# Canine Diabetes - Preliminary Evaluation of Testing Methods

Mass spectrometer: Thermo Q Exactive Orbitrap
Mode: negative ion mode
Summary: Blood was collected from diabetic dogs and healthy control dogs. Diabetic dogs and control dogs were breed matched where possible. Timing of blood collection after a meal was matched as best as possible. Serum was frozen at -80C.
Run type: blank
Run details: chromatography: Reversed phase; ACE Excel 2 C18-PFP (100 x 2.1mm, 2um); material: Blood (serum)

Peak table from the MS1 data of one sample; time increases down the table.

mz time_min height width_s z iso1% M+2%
120.9964 14.15 8.7e4 3 - - -
361.2051 14.16 1.4e5 3 1 26 -
116.8955 14.16 1.1e5 4 - - -
817.5299 14.16 6.9e4 114 - - -
164.0465 14.18 4.4e4 5 - - -
184.0630 14.18 3.8e4 1 - - -
271.2277 14.19 8.1e4 3 1 17 -
82.0294 14.19 3.8e4 5 - - -
135.9025 14.21 3.5e4 4 - - -
116.9624 14.21 1.1e5 6 - - -
257.8579 14.21 5.3e4 106 - - -
116.7951 14.21 5.1e4 1 - - -
538.1269 14.21 7.9e4 127 - - -
117.0604 14.21 4.8e4 3 - - -
974.4922 14.21 3.2e4 2 - - -
340.8588 14.22 3.3e4 16 - - -
161.0466 14.23 4.0e4 4 - - -
98.9389 14.23 1.7e5 14 - - -
99.9254 14.24 2.9e5 14 - - -
894.5479 14.24 1.9e5 134 - - -
239.0592 14.24 4.5e4 21 - - -
299.2589 14.25 2.5e5 2 1 24 -
116.8956 14.26 1.1e5 6 - - -
116.9599 14.27 7.4e4 2 - - -
147.9268 14.27 8.3e4 179 - - -
293.1786 14.28 1.6e5 11 - - -
816.5250 14.28 1.4e5 124 - - -
212.9107 14.28 1.1e5 171 - - -
117.0604 14.29 7.1e4 4 - - -
766.5324 14.29 3.2e4 2 - - -
116.7985 14.30 3.9e4 3 - - -
325.1840 14.31 2.6e5 31 1 21 -
745.5506 14.32 6.3e4 38 - - -
162.0672 14.32 3.6e4 4 - - -
116.9621 14.33 1.2e5 3 - - -
116.7956 14.33 5.9e4 1 - - -
175.0623 14.34 4.3e4 2 - - -
299.2589 14.34 2.4e5 2 1 18 -
104.0251 14.34 4.1e4 2 - - -
91.0297 14.35 8.2e4 30 - - -
159.0673 14.35 6.1e4 5 - - -
172.0628 14.35 5.6e4 2 - - -
186.0783 14.35 5.5e4 2 - - -
134.0724 14.35 4.4e4 4 - - -
161.0467 14.35 3.8e4 5 - - -
164.0465 14.35 3.7e4 3 - - -
205.9371 14.35 3.6e4 5 - - -
140.0466 14.35 3.4e4 5 - - -
121.0405 14.35 3.4e4 2 - - -
116.8950 14.37 1.2e5 3 - - -
291.1602 14.37 3.3e4 3 - - -
117.0603 14.38 6.2e4 1 - - -
895.5512 14.38 1.1e5 115 - - -
819.5353 14.38 3.8e4 3 - - -
116.9624 14.39 1.2e5 3 - - -
966.4778 14.39 4.5e4 71 - - -
90.9331 14.39 8.5e4 99 - - -
147.0674 14.39 5.3e4 2 - - -
198.0783 14.39 3.2e4 1 - - -
171.8314 14.40 6.3e4 91 - - -
812.5819 14.41 3.7e4 10 - - -
176.8592 14.42 3.7e4 9 - - -
99.9254 14.42 2.7e5 3 - - -
116.8951 14.43 1.2e5 4 - - -
98.9389 14.43 1.8e5 15 - - -
117.0600 14.45 9.4e4 2 - - -
116.7983 14.45 4.9e4 6 - - -
367.2462 14.45 4.1e4 3 - - -
116.7950 14.46 7.1e4 3 - - -
316.7791 14.47 3.3e4 5 - - -
202.0733 14.47 3.2e4 3 - - -
102.9329 14.48 1.8e5 143 - - -
189.0780 14.48 3.6e4 2 - - -
92.0250 14.48 3.2e5 78 - - -
116.9623 14.49 1.2e5 4 - - -
134.0724 14.50 5.0e4 3 - - -
851.5639 14.50 3.9e4 49 - - -
288.9408 14.51 6.5e4 2 - - -
286.9437 14.51 5.5e4 2 - - -
116.9615 14.51 1.3e5 4 - - -
99.9254 14.52 2.9e5 9 - - -
269.2122 14.52 3.6e4 2 - - -
829.5743 14.52 2.0e5 123 - - -
128.8815 14.53 4.7e4 42 - - -
90.9803 14.54 3.3e4 6 - - -
818.5301 14.55 6.4e4 117 - - -
92.0250 14.55 3.1e5 4 - - -
198.0783 14.55 3.3e4 2 - - -
82.0294 14.56 4.2e4 8 - - -
187.0624 14.56 4.0e4 2 - - -
90.0094 14.56 3.7e4 3 - - -
117.0610 14.56 3.9e4 1 - - -
177.0781 14.57 3.7e4 4 - - -
141.0669 14.57 3.3e4 2 - - -
149.0467 14.57 8.2e4 18 - - -
172.0629 14.57 5.7e4 7 - - -
127.0513 14.57 4.4e4 13 - - -
140.0467 14.57 4.2e4 6 - - -
184.0627 14.57 4.1e4 5 - - -
189.0780 14.57 3.3e4 4 - - -
118.0409 14.58 1.1e5 20 - - -
899.4944 14.58 2.1e5 106 - - -
113.0355 14.58 4.6e4 13 - - -
80.0249 14.58 4.4e4 4 - - -
173.0826 14.58 3.4e4 5 - - -
819.5356 14.59 3.2e4 4 - - -
295.2277 14.60 3.6e4 2 - - -
277.1442 14.60 3.3e4 3 - - -
116.9623 14.61 1.2e5 4 - - -
99.9254 14.61 2.9e5 7 - - -
874.4918 14.62 5.1e4 16 - - -
117.0603 14.63 5.5e4 2 - - -
121.0407 14.63 3.5e4 2 - - -
117.0627 14.63 3.4e4 2 - - -
90.0093 14.64 4.8e4 3 - - -
337.2055 14.64 4.0e4 7 - - -
845.5598 14.66 3.4e4 4 - - -
898.4916 14.67 3.2e5 106 - - -
195.9057 14.67 3.3e4 29 - - -
194.9735 14.68 3.6e4 3 - - -
164.0466 14.70 4.6e4 3 - - -
199.8508 14.71 9.9e4 144 - - -
105.0455 14.71 5.3e4 22 - - -
299.2590 14.72 1.2e5 3 1 24 -
297.2432 14.72 4.0e4 2 - - -
116.7950 14.73 5.0e4 5 - - -
901.5019 14.74 3.5e4 9 - - -
142.0409 14.74 4.9e4 5 - - -
158.0471 14.74 3.5e4 4 - - -
99.9254 14.75 2.9e5 10 - - -
896.5595 14.75 3.4e4 7 - - -
116.7977 14.77 3.8e4 5 - - -
920.5635 14.78 7.0e4 130 - - -
136.0515 14.79 2.2e5 8 - - -
122.0360 14.79 2.0e5 8 - - -
163.0625 14.79 1.9e5 13 - - -
124.0516 14.79 1.6e5 13 - - -
147.0674 14.79 7.8e4 5 - - -
150.0671 14.79 7.8e4 17 - - -
172.0628 14.79 7.5e4 3 - - -
125.0358 14.79 6.4e4 8 - - -
175.0624 14.79 6.3e4 3 - - -
161.0467 14.79 5.7e4 2 - - -
144.0567 14.79 5.1e4 1 - - -
140.0466 14.79 5.0e4 4 - - -
120.0203 14.79 4.4e4 6 - - -
162.0672 14.79 4.3e4 2 - - -
113.0354 14.79 4.2e4 3 - - -
189.0780 14.79 4.0e4 1 - - -
124.0276 14.79 3.9e4 3 - - -
121.0405 14.79 3.5e4 3 - - -
160.0628 14.79 3.4e4 1 - - -
110.0440 14.79 3.4e4 1 - - -
152.0464 14.79 3.2e4 1 - - -
123.0563 14.79 9.4e4 7 - - -
164.0465 14.79 4.4e4 3 - - -
165.0407 14.81 1.9e5 4 - - -
240.0595 14.81 1.4e5 3 - - -
507.1214 14.81 6.9e4 2 1 52 98
285.0651 14.81 4.6e4 2 - - -
269.2122 14.81 3.6e4 2 - - -
241.0559 14.81 8.6e4 3 - - -
90.0093 14.81 4.0e4 2 - - -
155.0362 14.81 3.7e4 3 - - -
777.5481 14.81 3.2e4 1 - - -
223.0279 14.82 7.7e4 3 - - -
95.0248 14.82 5.8e4 8 - - -
82.9536 14.82 5.0e4 8 - - -
116.7947 14.83 6.5e4 3 - - -
117.0606 14.84 8.0e4 2 - - -
345.1856 14.84 7.3e4 2 1 15 -
842.5426 14.84 5.7e4 73 - - -
112.9986 14.84 1.1e5 21 - - -
116.7979 14.84 5.0e4 1 - - -
311.2015 14.84 3.4e4 2 - - -
102.9327 14.84 1.7e5 13 - - -
116.8959 14.84 1.2e5 3 - - -
90.0092 14.86 4.0e4 1 - - -
299.2589 14.87 4.7e4 3 - - -
189.0781 14.87 3.7e4 1 - - -
194.9734 14.88 4.4e4 2 - - -
135.0311 14.88 3.3e4 2 - - -
171.9317 14.88 3.2e4 1 - - -
99.9253 14.89 2.6e5 1 - - -
339.1995 14.89 9.3e4 17 - - -
117.0604 14.89 8.4e4 2 - - -
116.7987 14.90 4.0e4 2 - - -
134.0724 14.91 4.7e4 8 - - -
850.5605 14.91 7.6e4 123 - - -
99.9253 14.92 2.7e5 2 - - -
116.9636 14.92 1.2e5 3 - - -
116.7954 14.92 6.1e4 5 - - -
98.0244 14.92 3.6e4 11 - - -
117.0585 14.92 3.6e4 2 - - -
99.9253 14.93 2.8e5 1 - - -
82.0294 14.94 5.3e4 2 - - -
838.5975 14.95 5.1e4 17 - - -
297.2432 14.95 6.5e4 2 - - -
249.1494 14.95 6.2e4 2 - - -
80.0249 14.96 3.7e4 3 - - -
